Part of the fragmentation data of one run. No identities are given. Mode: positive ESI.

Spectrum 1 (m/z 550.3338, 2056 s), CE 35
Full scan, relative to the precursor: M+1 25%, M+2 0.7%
197.063	52
211.146	26
239.142	614
256.247	590
295.192	187
348.323	25
374.345	23
378.418	24
385.283	81
391.317	65
402.282	276
419.292	327
420.303	33
434.387	247
437.360	999
451.344	52
490.230	32
504.462	25
515.364	288
516.370	74
532.398	48
533.382	172

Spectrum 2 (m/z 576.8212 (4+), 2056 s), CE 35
279.154	155
418.440	63
490.862	95
525.057	148
531.932	258
566.183	74
638.848	81
667.424	139
670.469	150
671.218	81
676.369	999
677.011	420
680.580	153
681.279	109
707.462	126
735.528	142
736.286	110
1191.750	75
1960.491	74
1968.004	96
1971.763	79
1985.999	89

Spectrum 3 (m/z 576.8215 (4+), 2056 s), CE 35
279.111	119
418.259	50
454.154	60
490.979	178
524.845	130
531.749	73
565.696	56
638.634	58
643.842	70
667.291	144
670.513	166
676.457	999
680.697	229
686.414	103
735.758	193
835.537	75
1191.636	49
1931.282	59
1944.566	73
1972.865	54
1973.884	81
1986.412	139

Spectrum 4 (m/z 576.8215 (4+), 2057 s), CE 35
279.134	123
418.474	52
491.020	121
524.994	87
532.105	136
632.853	46
638.806	70
643.433	40
667.346	112
670.389	122
671.463	68
676.455	999
677.368	131
680.634	93
686.550	70
707.418	78
735.852	205
736.627	65
1835.773	38
1979.210	76
1984.745	91
1999.461	121

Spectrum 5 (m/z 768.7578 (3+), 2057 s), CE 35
279.120	54
667.447	35
676.323	73
680.670	56
707.344	36
708.708	114
799.793	26
835.481	24
900.750	38
945.570	48
948.492	32
957.105	21
964.965	31
1005.131	41
1005.857	33
1013.971	999
1014.784	221
1907.239	33
1974.282	99
1997.263	49

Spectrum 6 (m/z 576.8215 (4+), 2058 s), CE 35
279.095	170
490.909	124
524.877	114
527.448	58
531.872	93
596.733	71
616.033	54
643.921	92
666.944	49
667.690	78
670.495	193
676.355	999
676.986	311
680.597	113
707.392	70
735.861	189
736.915	52
835.519	69
1932.399	109
1948.862	168
1976.269	96
1984.042	354

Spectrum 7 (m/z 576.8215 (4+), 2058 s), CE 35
279.195	136
418.292	61
490.911	127
525.228	82
531.843	120
565.829	81
616.635	60
643.955	59
667.333	157
670.535	118
676.357	999
677.149	357
680.391	100
681.150	102
686.351	60
707.409	75
708.440	60
735.806	164
1851.128	75
1912.160	108
1966.969	102
1988.999	88

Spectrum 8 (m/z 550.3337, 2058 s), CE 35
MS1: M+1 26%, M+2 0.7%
196.975	101
239.166	598
256.137	552
274.194	40
295.177	241
348.245	27
357.292	25
374.236	39
378.399	22
385.270	80
391.344	62
402.225	270
419.303	267
420.466	28
434.375	292
437.302	999
451.375	59
456.322	30
515.398	284
516.426	71
532.617	78
533.530	134

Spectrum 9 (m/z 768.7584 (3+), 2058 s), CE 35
279.164	61
667.568	52
676.441	108
680.637	75
707.475	43
708.730	103
835.525	33
865.436	29
900.801	57
945.555	42
946.589	30
948.763	36
956.970	30
957.928	37
1005.033	65
1005.866	38
1013.726	563
1014.378	999
1231.821	37
1360.704	31
1964.672	41
1980.972	53

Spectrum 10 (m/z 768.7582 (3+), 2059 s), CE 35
279.193	58
667.510	40
676.464	111
680.738	49
707.545	43
708.858	90
735.855	31
799.910	23
835.494	33
900.867	34
945.592	40
957.400	36
964.520	26
1000.005	25
1005.043	72
1005.894	52
1013.975	999
1014.892	375
1192.812	22
1965.312	26

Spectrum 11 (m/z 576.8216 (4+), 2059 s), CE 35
279.209	84
418.520	81
490.849	122
525.018	74
531.951	197
565.677	48
616.065	45
632.925	36
638.812	42
644.118	47
667.647	65
670.823	108
676.533	999
680.444	58
681.369	75
707.497	63
714.976	51
735.789	113
761.667	41
1191.690	42
1928.129	65
1981.952	162

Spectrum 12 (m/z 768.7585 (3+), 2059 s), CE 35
279.086	71
667.528	40
676.268	64
676.973	32
680.602	48
707.451	30
708.762	125
735.811	45
865.262	33
900.546	36
945.563	36
948.267	54
957.708	42
1004.967	71
1005.707	35
1013.673	522
1014.386	999
1904.448	80
1949.475	108
1963.239	153
1983.274	30
1997.046	30

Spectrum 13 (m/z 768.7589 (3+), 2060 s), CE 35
279.087	61
667.637	34
676.532	99
680.634	67
707.481	32
708.858	149
835.403	30
865.286	26
900.854	58
945.599	31
946.737	24
948.639	25
957.341	34
1004.739	29
1005.411	71
1013.990	999
1014.853	339
1191.690	24
1192.791	24
1919.726	28
1992.057	29
1995.593	27

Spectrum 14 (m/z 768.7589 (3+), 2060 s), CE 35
279.246	51
667.526	29
676.395	66
680.449	25
707.433	37
708.738	78
735.549	20
835.348	26
865.166	26
900.807	65
945.562	39
1004.977	58
1005.656	23
1013.943	999
1014.843	50
1191.683	36
1231.645	21
1938.907	39

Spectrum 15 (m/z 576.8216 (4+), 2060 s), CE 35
279.131	181
490.966	288
531.782	209
600.967	88
616.624	75
644.535	79
667.777	74
670.311	113
671.091	139
676.380	999
677.048	515
677.812	75
680.504	184
681.327	81
714.954	108
735.766	244
1191.701	84
1968.833	162
1971.076	95
1971.707	485
1987.290	189
1988.122	85

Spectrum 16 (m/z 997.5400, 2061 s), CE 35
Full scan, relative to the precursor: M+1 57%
364.302	40
382.353	49
400.164	30
494.321	33
580.534	136
598.424	71
641.504	67
700.501	21
707.487	170
717.467	124
718.571	37
735.496	999
756.430	24
832.551	37
962.567	25
979.544	100

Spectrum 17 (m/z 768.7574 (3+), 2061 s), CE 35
279.219	37
676.360	65
680.611	54
707.416	22
708.702	72
735.522	20
835.538	26
900.770	29
945.562	31
948.373	25
957.338	43
1004.991	44
1005.731	21
1013.916	999
1014.749	77
1191.778	26
1976.571	32
1977.814	26
1984.639	76

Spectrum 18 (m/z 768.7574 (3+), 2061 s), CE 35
279.132	70
667.465	39
676.347	75
677.043	37
680.662	57
707.508	38
708.699	84
709.461	32
900.802	51
957.518	44
964.721	38
1005.043	68
1005.850	62
1013.957	999
1014.809	391
1878.085	60
1934.849	41
1953.123	222
1957.391	54
1975.145	84
1986.704	34
1989.172	60

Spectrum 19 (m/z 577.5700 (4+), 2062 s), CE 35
279.109	87
418.465	61
491.086	140
525.132	53
531.983	185
536.364	43
565.829	34
616.821	33
643.647	47
667.130	84
668.228	33
670.592	119
676.528	999
677.687	42
680.727	138
681.528	40
686.585	39
707.366	62
735.714	162
835.457	34
1191.727	35
1992.323	48

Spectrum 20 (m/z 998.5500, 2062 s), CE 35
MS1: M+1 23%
364.385	56
382.377	34
400.309	27
580.430	124
581.453	47
598.479	87
599.476	23
641.451	64
700.507	21
707.468	136
708.498	57
717.524	102
718.506	72
735.473	999
736.561	299
756.612	23
832.466	41
962.414	45
979.536	60
980.602	33

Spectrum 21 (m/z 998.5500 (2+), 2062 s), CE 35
364.208	43
382.220	43
400.242	33
494.412	26
580.473	151
581.517	48
598.505	86
599.512	22
641.434	67
700.475	30
707.510	140
708.602	54
717.497	112
718.455	89
735.492	999
736.551	336
756.506	32
832.533	41
962.523	30
979.673	71
980.652	43
1994.526	40

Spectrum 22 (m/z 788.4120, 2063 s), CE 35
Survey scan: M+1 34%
269.210	23
286.298	21
382.375	22
399.315	38
483.457	22
500.340	51
511.298	108
528.334	291
629.424	82
640.400	103
657.450	413
658.460	174
675.390	730
676.521	23
770.684	173
771.492	999
772.601	26

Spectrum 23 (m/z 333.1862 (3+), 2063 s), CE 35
225.092	107
242.187	149
263.129	708
264.248	167
312.429	159
318.217	560
321.558	385
327.450	530
354.470	119
359.634	254
360.376	157
368.500	695
379.038	620
425.763	424
426.382	200
427.037	107
434.254	999
435.014	501
442.868	642
443.539	523
494.319	432
495.485	189

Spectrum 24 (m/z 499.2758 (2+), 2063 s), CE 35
242.084	91
263.095	409
264.171	122
357.303	77
400.305	60
417.054	74
425.787	97
426.440	214
434.175	116
443.058	60
477.392	74
482.234	289
483.121	101
490.816	153
580.582	68
718.526	59
735.474	802
736.474	999
737.440	300
756.448	242
757.536	307
758.339	65

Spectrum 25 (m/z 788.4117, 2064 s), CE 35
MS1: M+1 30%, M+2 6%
269.178	34
286.199	24
371.272	21
382.331	29
399.363	46
500.454	34
511.459	103
528.389	298
612.482	25
629.531	86
639.882	25
640.556	100
657.421	372
658.470	153
675.453	819
770.509	104
771.515	999
772.592	24

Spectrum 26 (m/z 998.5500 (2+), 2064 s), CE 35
364.313	39
382.258	48
400.230	38
485.396	22
494.405	32
580.508	133
581.523	42
598.451	80
599.569	30
622.435	33
641.467	77
642.488	21
707.474	154
708.465	51
717.512	140
718.524	85
735.495	999
736.568	302
756.519	36
832.482	35
979.604	92
980.546	45

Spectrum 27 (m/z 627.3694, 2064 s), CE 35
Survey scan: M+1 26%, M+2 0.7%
210.984	45
217.153	54
292.296	26
294.160	105
312.153	134
318.200	122
339.201	21
365.319	64
367.314	75
383.272	133
393.212	423
411.251	999
490.354	28
508.346	26
528.391	120
583.498	55
591.438	53
609.395	497

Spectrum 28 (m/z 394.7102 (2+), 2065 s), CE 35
131.961	43
243.123	51
261.133	58
329.136	29
371.792	112
376.713	67
385.714	338
528.440	243
657.429	999

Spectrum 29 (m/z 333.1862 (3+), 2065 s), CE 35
242.095	138
263.136	559
264.234	166
312.320	192
318.256	456
321.237	151
321.887	317
327.562	544
355.009	82
357.309	88
359.649	177
368.539	684
379.024	529
426.119	523
426.995	98
434.202	847
434.975	568
443.106	999
443.810	146
494.351	374
495.447	158
605.418	85

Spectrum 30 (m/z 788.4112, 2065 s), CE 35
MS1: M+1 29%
269.206	30
286.225	37
382.317	27
399.370	36
500.295	43
511.371	108
528.379	319
612.477	30
629.512	77
640.380	122
657.419	436
658.457	175
675.452	863
753.457	30
770.730	189
771.539	999
772.437	32

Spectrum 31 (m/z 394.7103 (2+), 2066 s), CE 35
132.028	42
243.125	50
261.156	53
329.279	29
371.694	100
376.724	71
385.731	350
528.377	250
639.396	22
657.405	999

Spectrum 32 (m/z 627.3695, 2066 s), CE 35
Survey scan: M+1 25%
183.175	21
211.131	48
217.112	63
292.235	20
294.219	104
310.194	29
312.179	117
318.270	128
339.303	22
365.234	55
367.255	69
383.310	118
393.243	411
411.245	999
413.311	24
508.304	30
528.354	113
565.392	20
583.360	38
591.491	41
609.449	491

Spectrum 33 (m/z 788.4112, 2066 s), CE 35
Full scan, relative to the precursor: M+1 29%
269.149	38
382.298	29
399.276	53
500.458	50
511.346	127
512.395	38
528.385	373
529.473	96
546.429	27
629.458	77
630.529	33
640.395	83
641.473	35
657.483	461
658.451	246
659.535	45
675.455	846
676.453	258
753.496	27
770.686	181
771.495	999
772.522	390

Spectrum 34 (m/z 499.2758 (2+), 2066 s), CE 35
263.108	381
264.168	74
357.306	54
382.186	57
400.412	74
417.000	64
426.095	280
434.382	92
442.775	51
443.425	56
476.554	103
481.898	229
482.541	214
490.770	230
580.512	57
598.476	65
641.443	122
735.492	999
736.468	746
737.415	160
756.477	299
757.542	260

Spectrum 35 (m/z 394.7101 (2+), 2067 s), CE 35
131.945	41
243.146	49
261.058	53
329.294	37
371.735	105
376.784	76
385.715	400
528.355	231
657.435	999

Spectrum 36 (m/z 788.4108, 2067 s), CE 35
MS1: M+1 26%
382.294	34
399.288	41
500.428	66
511.306	130
512.346	39
528.350	361
529.480	97
546.357	29
612.430	26
629.417	75
630.532	31
640.486	115
641.517	31
657.447	423
658.433	301
659.499	64
675.424	824
676.450	286
753.565	33
770.714	181
771.496	999
772.507	449

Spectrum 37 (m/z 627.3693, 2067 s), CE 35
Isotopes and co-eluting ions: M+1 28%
211.127	46
217.091	58
294.282	77
310.207	23
312.214	101
318.189	113
339.298	26
365.286	68
367.324	62
383.296	132
393.283	464
411.329	999
490.353	20
508.393	26
528.401	97
565.504	21
583.431	61
591.517	47
609.401	405

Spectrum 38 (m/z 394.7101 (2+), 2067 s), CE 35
131.997	57
243.217	52
261.165	80
329.373	40
371.755	92
372.435	33
376.779	55
385.851	544
528.406	255
529.386	52
657.461	999
658.533	266

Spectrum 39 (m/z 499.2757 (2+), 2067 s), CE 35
225.116	50
242.153	87
263.209	392
264.220	119
400.241	52
416.952	51
426.149	221
433.857	72
443.028	69
476.756	50
482.097	292
483.035	100
490.717	161
598.480	44
642.551	52
719.565	46
735.506	999
736.517	620
737.466	156
738.502	71
756.448	315
757.484	232

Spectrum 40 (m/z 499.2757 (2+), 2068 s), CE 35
242.146	50
263.131	315
357.292	33
368.553	27
382.230	28
400.211	39
416.731	40
425.956	227
434.174	119
442.804	79
476.541	79
482.026	272
490.574	123
591.444	27
598.527	46
641.459	63
717.507	61
718.550	36
735.483	999
736.571	357
756.480	366
757.577	102

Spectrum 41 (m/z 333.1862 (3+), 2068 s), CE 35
225.079	90
242.069	155
263.168	553
312.059	117
312.853	86
318.058	391
321.266	214
321.880	270
327.272	78
354.277	111
357.259	83
359.587	233
368.414	557
378.790	381
379.401	129
417.001	98
425.910	478
434.174	999
434.867	153
442.923	777
494.359	357
605.409	105

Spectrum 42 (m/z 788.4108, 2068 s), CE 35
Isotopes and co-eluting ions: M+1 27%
269.205	30
286.246	26
382.268	47
399.402	38
500.368	45
511.341	92
528.368	374
529.393	108
546.556	33
629.486	81
630.542	39
640.534	103
641.533	43
657.452	442
658.419	264
659.522	67
675.468	735
676.531	339
754.619	33
770.776	171
771.567	999
772.501	420

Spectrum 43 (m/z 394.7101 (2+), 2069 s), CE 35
132.076	44
243.139	47
261.052	71
329.131	35
371.627	122
372.277	40
376.871	74
385.826	572
528.368	257
529.379	64
657.439	999
658.498	312

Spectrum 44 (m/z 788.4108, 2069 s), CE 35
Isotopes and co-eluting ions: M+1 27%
500.336	30
501.366	36
511.342	38
512.368	92
513.415	30
528.435	144
529.400	259
530.410	67
629.424	29
630.512	76
641.397	95
642.421	33
657.561	131
658.495	404
659.458	229
660.509	38
675.416	156
676.470	683
677.475	272
771.520	137
772.514	999
773.465	410

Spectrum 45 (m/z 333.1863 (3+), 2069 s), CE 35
225.118	85
242.115	124
263.181	624
312.052	124
318.061	423
321.257	141
321.903	167
327.257	126
345.595	64
354.398	92
359.673	215
368.383	521
378.920	572
416.876	102
425.768	430
426.405	141
434.174	999
434.890	182
442.945	863
494.366	355
495.421	59
605.495	104

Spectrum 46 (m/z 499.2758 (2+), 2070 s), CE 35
242.113	75
263.162	380
264.173	41
382.265	37
417.045	49
426.023	198
434.039	58
443.137	84
476.467	115
482.009	346
485.368	34
490.331	82
491.058	61
580.581	53
641.433	74
707.501	40
717.540	61
718.529	52
735.524	999
736.521	267
756.459	392
757.565	112

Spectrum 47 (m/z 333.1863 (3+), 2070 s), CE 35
225.052	80
242.115	157
263.124	594
264.164	91
312.062	111
318.085	469
321.617	375
327.381	260
351.019	97
354.438	131
359.976	191
368.406	630
378.934	507
408.501	83
416.929	83
425.959	553
434.182	999
434.981	304
443.026	955
494.334	356
495.357	115
605.439	99

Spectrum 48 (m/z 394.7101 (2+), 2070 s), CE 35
132.000	54
243.182	50
261.087	74
329.178	30
371.844	116
376.881	83
385.794	525
528.369	231
529.478	40
657.428	999
658.576	214

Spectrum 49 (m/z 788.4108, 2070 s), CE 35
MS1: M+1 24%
501.471	50
511.294	45
512.355	79
513.293	65
528.386	129
529.399	323
530.461	126
630.481	97
631.481	54
641.408	105
642.452	65
657.476	82
658.472	397
659.458	409
660.568	101
675.516	172
676.461	787
677.452	490
754.456	46
771.652	119
772.535	999
773.595	872

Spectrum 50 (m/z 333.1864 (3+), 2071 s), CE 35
242.100	153
263.238	567
312.097	141
318.018	385
321.233	124
321.919	277
327.387	104
354.363	163
359.605	163
368.244	384
368.895	152
378.924	459
417.049	101
425.727	400
426.348	147
433.782	291
434.464	999
442.950	898
494.380	450
495.313	82
605.470	85
622.509	73

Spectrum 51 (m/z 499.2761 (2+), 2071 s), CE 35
242.082	52
263.151	318
264.292	32
382.322	35
400.347	39
416.992	53
425.963	143
434.132	95
476.551	88
482.028	232
490.039	28
490.716	98
580.415	53
598.481	53
641.574	48
707.489	36
717.590	56
718.535	37
735.456	999
736.555	303
756.509	328
757.559	108

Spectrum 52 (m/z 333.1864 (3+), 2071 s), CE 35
225.078	73
242.100	153
263.091	613
312.070	172
318.055	471
321.290	223
321.958	305
327.331	394
351.002	81
354.284	168
357.295	90
359.657	198
368.420	634
378.894	465
379.789	63
417.038	126
426.004	589
434.150	999
434.856	343
443.001	968
494.393	430
495.351	72

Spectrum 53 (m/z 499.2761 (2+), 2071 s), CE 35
242.139	49
263.122	369
264.144	59
357.269	48
425.802	177
426.525	92
434.068	98
435.039	44
476.502	87
481.973	238
483.040	46
490.580	148
598.418	77
641.476	55
707.426	41
717.573	61
718.557	40
735.483	999
736.491	497
737.450	68
756.535	319
757.536	146

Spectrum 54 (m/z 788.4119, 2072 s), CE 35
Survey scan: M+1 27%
399.231	26
501.384	30
511.320	36
512.374	84
528.352	97
529.404	251
530.428	45
613.449	22
630.437	58
641.392	76
642.362	22
657.440	86
658.447	429
659.473	192
660.538	41
675.506	163
676.451	673
677.434	172
754.482	34
771.740	181
772.559	999
773.488	304

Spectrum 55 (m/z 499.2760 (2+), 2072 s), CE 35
242.192	60
263.146	378
264.091	53
382.240	52
416.806	67
426.008	163
434.085	54
442.957	64
476.664	38
482.023	272
483.126	43
490.551	124
580.468	45
598.528	72
641.392	65
707.512	69
717.463	44
735.467	999
736.493	340
737.523	76
756.442	311
757.470	91

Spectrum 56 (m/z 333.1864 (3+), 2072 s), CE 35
225.064	88
242.158	166
263.193	556
312.009	94
312.827	76
318.089	639
321.571	503
327.406	281
351.062	86
354.431	131
359.605	336
368.472	713
369.624	83
378.931	630
417.105	141
425.973	580
433.871	347
434.492	999
442.999	976
494.394	473
495.412	111
605.398	110

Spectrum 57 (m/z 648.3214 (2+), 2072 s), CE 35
248.140	55
468.383	49
566.697	108
575.088	63
605.409	999
606.510	218
631.068	324
639.636	526
673.405	85
674.488	60
691.406	764
692.380	199
828.472	83
849.546	144
850.615	52
920.536	130
921.617	45
1048.581	179
1049.682	86
1132.553	46
1149.642	151
1150.744	80

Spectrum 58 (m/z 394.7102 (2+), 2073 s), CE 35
132.023	45
243.118	50
244.063	20
261.081	57
262.238	33
329.596	34
372.287	102
373.177	21
377.381	79
386.246	558
386.870	55
528.335	99
529.388	205
657.603	280
658.466	999
659.520	124

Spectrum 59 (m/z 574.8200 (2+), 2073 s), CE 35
394.304	20
454.285	32
459.999	143
487.052	29
495.343	59
496.033	22
500.748	67
509.531	999
547.412	43
557.591	22
564.415	191
565.776	128
566.468	63
585.358	59
789.500	33
883.507	36
884.475	21
918.571	31

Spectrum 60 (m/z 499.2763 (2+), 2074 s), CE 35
242.131	53
263.182	397
264.181	51
357.309	44
400.360	45
417.071	53
426.003	200
434.226	81
443.069	80
476.358	55
477.139	40
482.062	275
482.973	43
490.638	96
598.426	46
641.517	72
717.657	47
735.498	999
736.514	378
737.513	76
756.460	388
757.445	143

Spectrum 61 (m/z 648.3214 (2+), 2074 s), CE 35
248.179	44
468.312	61
566.566	105
575.430	74
605.438	999
606.518	168
631.174	268
639.420	262
640.054	180
673.383	49
674.456	42
691.402	638
692.495	184
810.626	42
828.458	62
849.497	107
850.575	48
920.563	169
1048.525	207
1049.613	74
1149.634	135
1150.677	88

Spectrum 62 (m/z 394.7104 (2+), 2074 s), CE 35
132.054	31
243.092	47
261.074	53
262.155	32
329.843	35
371.649	20
372.345	115
377.361	66
386.279	668
528.444	107
529.378	177
657.627	311
658.440	999
659.445	156

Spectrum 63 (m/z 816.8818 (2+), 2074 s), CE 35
231.208	110
428.335	107
482.299	166
501.297	523
507.451	135
589.397	170
603.365	106
651.516	426
657.708	124
676.415	195
701.882	240
704.475	111
753.919	304
772.721	160
782.300	175
799.524	999
885.496	160
901.454	352
912.203	214
920.143	150
978.641	110
1078.753	292

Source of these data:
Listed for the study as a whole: food metagenome, blank sample
Instrument: LTQ-FT (Thermo Fisher Scientific)
Sample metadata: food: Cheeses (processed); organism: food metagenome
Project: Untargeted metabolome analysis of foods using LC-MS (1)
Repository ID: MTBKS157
